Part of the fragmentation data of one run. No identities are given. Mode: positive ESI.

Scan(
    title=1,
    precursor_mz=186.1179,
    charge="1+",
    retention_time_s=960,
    peaks=[
    (57.0480, 111),
    (70.6317, 138),
    (75.1483, 121),
    (88.5867, 111),
    (104.3017, 118),
    (112.3788, 111),
    (125.6494, 116),
    (165.8357, 120),
    (176.2801, 135),
    (186.1181, 9999)
]
)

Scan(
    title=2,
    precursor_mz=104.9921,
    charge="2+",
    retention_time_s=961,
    peaks=[
    (52.3166, 7026),
    (59.6243, 7963),
    (61.2887, 7348),
    (69.2681, 8588),
    (74.9194, 8495),
    (76.7009, 7563),
    (81.6682, 8891),
    (82.0277, 9608),
    (104.9925, 9408),
    (117.7544, 9999)
]
)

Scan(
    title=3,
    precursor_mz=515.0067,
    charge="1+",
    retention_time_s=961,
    peaks=[
    (104.9922, 9999),
    (186.9952, 6699),
    (268.9978, 383)
]
)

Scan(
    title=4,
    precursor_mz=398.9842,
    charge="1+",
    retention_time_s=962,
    peaks=[
    (169.9857, 9999)
]
)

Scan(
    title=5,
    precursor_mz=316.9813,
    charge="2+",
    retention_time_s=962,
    peaks=[
    (169.9856, 9999)
]
)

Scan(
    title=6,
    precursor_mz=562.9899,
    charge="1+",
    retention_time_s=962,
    peaks=[
    (169.9856, 9999),
    (316.9815, 2142)
]
)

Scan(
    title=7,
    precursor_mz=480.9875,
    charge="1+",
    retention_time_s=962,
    peaks=[
    (169.9857, 9999),
    (316.9816, 1192)
]
)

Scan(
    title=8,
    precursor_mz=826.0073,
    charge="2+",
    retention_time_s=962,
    peaks=[
    (169.9856, 9896),
    (186.9951, 1191),
    (251.9883, 9999),
    (268.9977, 1186),
    (316.9815, 594),
    (333.9910, 9413),
    (398.9845, 373)
]
)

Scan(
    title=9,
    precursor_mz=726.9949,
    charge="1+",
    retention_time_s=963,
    peaks=[
    (169.9855, 9999),
    (251.9882, 1051),
    (316.9814, 7011),
    (398.9844, 475)
]
)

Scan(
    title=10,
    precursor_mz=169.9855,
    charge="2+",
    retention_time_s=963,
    peaks=[
    (61.8337, 88),
    (75.0231, 90),
    (80.6909, 96),
    (88.9419, 89),
    (106.2994, 111),
    (106.9833, 113),
    (107.6102, 97),
    (127.6460, 89),
    (138.0664, 102),
    (169.9856, 9999)
]
)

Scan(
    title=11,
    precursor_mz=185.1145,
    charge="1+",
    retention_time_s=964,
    peaks=[
    (60.0713, 110),
    (60.9558, 108),
    (98.0293, 118),
    (126.9399, 135),
    (185.1147, 9999)
]
)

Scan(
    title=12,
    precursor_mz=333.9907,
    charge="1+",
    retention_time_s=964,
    peaks=[
    (169.9856, 9999)
]
)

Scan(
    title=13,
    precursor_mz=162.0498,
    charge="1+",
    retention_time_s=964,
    peaks=[
    (62.0434, 59),
    (100.1203, 58),
    (162.0500, 9999)
]
)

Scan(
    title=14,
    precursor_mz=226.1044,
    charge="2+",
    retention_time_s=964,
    peaks=[
    (100.1119, 353),
    (107.0102, 1432),
    (118.9952, 226),
    (125.0213, 225),
    (150.2967, 203),
    (166.0840, 378),
    (167.0313, 9999),
    (185.1147, 3739)
]
)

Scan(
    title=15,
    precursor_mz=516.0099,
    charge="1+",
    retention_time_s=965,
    peaks=[
    (104.9922, 9999),
    (105.9955, 2001),
    (186.9952, 5405),
    (187.9985, 2712),
    (268.9977, 201),
    (270.0011, 226)
]
)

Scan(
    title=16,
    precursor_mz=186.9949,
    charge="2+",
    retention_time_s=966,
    peaks=[
    (104.9922, 9999)
]
)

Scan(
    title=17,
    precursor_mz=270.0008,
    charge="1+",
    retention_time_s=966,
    peaks=[
    (104.9922, 9999),
    (105.9956, 4890)
]
)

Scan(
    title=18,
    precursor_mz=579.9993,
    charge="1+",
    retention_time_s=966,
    peaks=[
    (104.9922, 334),
    (169.9856, 9999),
    (186.9951, 202),
    (251.9883, 1892)
]
)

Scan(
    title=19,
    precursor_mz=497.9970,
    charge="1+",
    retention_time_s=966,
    peaks=[
    (104.9922, 316),
    (169.9856, 9999),
    (251.9883, 571)
]
)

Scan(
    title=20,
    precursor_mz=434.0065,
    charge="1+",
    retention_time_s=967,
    peaks=[
    (104.9922, 9999),
    (105.9955, 2500),
    (186.9951, 1601),
    (187.9985, 995)
]
)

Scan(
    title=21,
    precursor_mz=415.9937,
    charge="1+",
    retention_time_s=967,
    peaks=[
    (169.9856, 9999),
    (251.9883, 288)
]
)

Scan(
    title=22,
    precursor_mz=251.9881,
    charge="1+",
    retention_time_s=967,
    peaks=[
    (169.9857, 9999)
]
)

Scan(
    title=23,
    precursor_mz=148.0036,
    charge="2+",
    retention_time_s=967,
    peaks=[
    (62.1537, 204),
    (62.4856, 215),
    (78.7729, 202),
    (80.2901, 214),
    (89.7307, 225),
    (98.8055, 201),
    (105.4151, 213),
    (123.9646, 305),
    (130.9772, 940),
    (148.0038, 9999)
]
)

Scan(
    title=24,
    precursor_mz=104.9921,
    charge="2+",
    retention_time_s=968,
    peaks=[
    (58.3729, 7118),
    (61.6093, 7543),
    (62.9908, 7050),
    (63.7261, 7939),
    (66.9884, 7509),
    (68.6819, 7548),
    (114.5618, 9999),
    (121.7428, 7748)
]
)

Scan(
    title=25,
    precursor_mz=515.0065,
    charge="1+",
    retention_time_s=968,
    peaks=[
    (104.9922, 9999),
    (186.9951, 6655),
    (268.9977, 356)
]
)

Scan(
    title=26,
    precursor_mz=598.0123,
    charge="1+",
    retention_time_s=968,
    peaks=[
    (104.9922, 9999),
    (105.9955, 1509),
    (186.9952, 7382),
    (187.9985, 2959),
    (268.9977, 782),
    (270.0012, 523)
]
)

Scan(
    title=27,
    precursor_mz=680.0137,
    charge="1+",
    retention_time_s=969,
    peaks=[
    (104.9922, 6899),
    (105.9955, 899),
    (186.9951, 9999),
    (187.9985, 3200),
    (268.9977, 2568),
    (270.0011, 1456)
]
)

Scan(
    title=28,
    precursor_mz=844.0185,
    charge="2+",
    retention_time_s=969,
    peaks=[
    (186.9952, 7450),
    (187.9985, 1614),
    (268.9977, 9999),
    (270.0011, 3591),
    (433.0036, 209)
]
)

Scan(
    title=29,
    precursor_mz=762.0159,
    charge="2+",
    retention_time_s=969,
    peaks=[
    (104.9921, 7167),
    (105.9955, 768),
    (186.9951, 9999),
    (187.9985, 2529),
    (268.9977, 3950),
    (270.0011, 1518)
]
)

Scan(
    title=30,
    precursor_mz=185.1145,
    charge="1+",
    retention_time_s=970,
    peaks=[
    (73.4738, 125),
    (83.2038, 103),
    (84.8220, 126),
    (96.9395, 98),
    (108.5602, 136),
    (123.3250, 105),
    (140.6171, 111),
    (141.1228, 105),
    (185.1147, 9999)
]
)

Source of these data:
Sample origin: Mus musculus
MS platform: Thermo Exactive Plus Orbitrap
Sample: treatment: cystine starvation plus LPS; method: HILIC, positive mode; time: 9 h; material: bone marrow-derived macrophages; genotype: wild type; chromatography: HILIC; XBridge BEH Amide (150 x 2.1mm, 2.5um)
Study: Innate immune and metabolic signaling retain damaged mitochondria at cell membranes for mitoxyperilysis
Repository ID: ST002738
